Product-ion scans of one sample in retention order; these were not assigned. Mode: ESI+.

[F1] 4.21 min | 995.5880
strong (>30%): 464.293 462.275 480.288
medium (5-30%): 498.301 465.295 496.290 463.280 482.304 478.272 499.296 497.284 481.296 517.316 208.071 460.259
weak (<5%): 275.209 479.264 446.285 448.242 501.304 461.241 337.257

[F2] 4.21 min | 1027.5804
strong (>30%): 462.276 480.287 498.298 516.308
medium (5-30%): 463.278 481.290 499.300 496.282 337.260 517.309
weak (<5%): 478.274 464.282 514.295 500.298 518.308 497.287

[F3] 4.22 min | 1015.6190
strong (>30%): 462.277 480.288 498.300
medium (5-30%): 516.310 463.282 481.293 499.299 517.311 464.284 337.261 482.289
weak (<5%): 500.296 1015.623 501.308 496.277 465.281 518.318

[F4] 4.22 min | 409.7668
strong (>30%): 303.220
medium (5-30%): 337.261 175.122 304.223 227.148 286.195 126.026 319.246 209.137
weak (<5%): 208.067 199.155 213.165 227.181 338.269 147.119 185.134 140.092 176.121 187.147 288.133 352.163 229.154

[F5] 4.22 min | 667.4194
strong (>30%): 303.221 462.280
medium (5-30%): 304.222 480.292 463.280 337.262 498.302 481.291
weak (<5%): 482.298 464.299 302.219 464.273 499.301 338.264

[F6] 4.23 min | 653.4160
strong (>30%): 275.214 462.278
medium (5-30%): 480.289 463.286 337.256 276.217 481.295 498.306 464.277 338.258 147.120
weak (<5%): 499.294 303.224 465.278 337.294 393.734 552.308 475.173 319.254 320.261 127.027 257.209

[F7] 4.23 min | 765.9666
strong (>30%): 462.280 480.289 498.302 463.280
medium (5-30%): 516.316 499.311 464.287 481.291 503.330 500.304 502.340 337.260 482.302 462.188 509.834
weak (<5%): 501.322 517.333 338.261 319.244 504.336 352.168 495.269

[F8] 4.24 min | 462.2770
strong (>30%): 126.022 337.258 209.139 213.169 208.067 159.121 227.146 199.151 185.135 295.249 319.249 338.263 187.156 157.105
medium (5-30%): 211.151 225.172 462.276 171.117 215.184 183.124 131.087 145.104

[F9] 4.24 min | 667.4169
strong (>30%): 462.277 303.221 308.223
medium (5-30%): 463.279 480.287 337.255 304.223 498.302 302.213 421.220 481.304 338.270 302.153 213.167
weak (<5%): 499.310 126.023 464.284 410.226 516.302 263.134 309.227 305.204

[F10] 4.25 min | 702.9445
strong (>30%): 462.274 372.271
medium (5-30%): 337.260 374.281 373.277 463.282 368.239 480.282 498.298 482.300 464.277 481.286 339.266 499.299 462.226 388.296 389.301 450.246 216.091 374.226 369.212 320.254

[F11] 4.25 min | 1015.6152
strong (>30%): 462.278 498.299 480.285 516.307
medium (5-30%): 463.280 481.292 499.308 493.288 464.287 482.303 337.256 488.326 487.341 500.306 498.222 478.284 502.344 338.266
weak (<5%): 501.299 352.159 476.262 489.351

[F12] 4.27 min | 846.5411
strong (>30%): 462.274 480.287 498.296 661.468 146.168 662.475 516.307
medium (5-30%): 517.316 499.301 481.286 463.281 464.279 337.259 333.199 500.301 663.490 663.461 334.195 480.230 661.386 482.267 664.469

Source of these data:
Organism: Mus musculus
Acquired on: maXis
Health: healthy
Treatment: gavage of Glycocholic acid
Extract: methanol-water (7:3)
Method: C18 reverse phase, ESI positive, maXis Impact HD
Material: jejunum
Background: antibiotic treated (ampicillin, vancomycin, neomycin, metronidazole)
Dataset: Antibiotic Mice All Tissue
Repository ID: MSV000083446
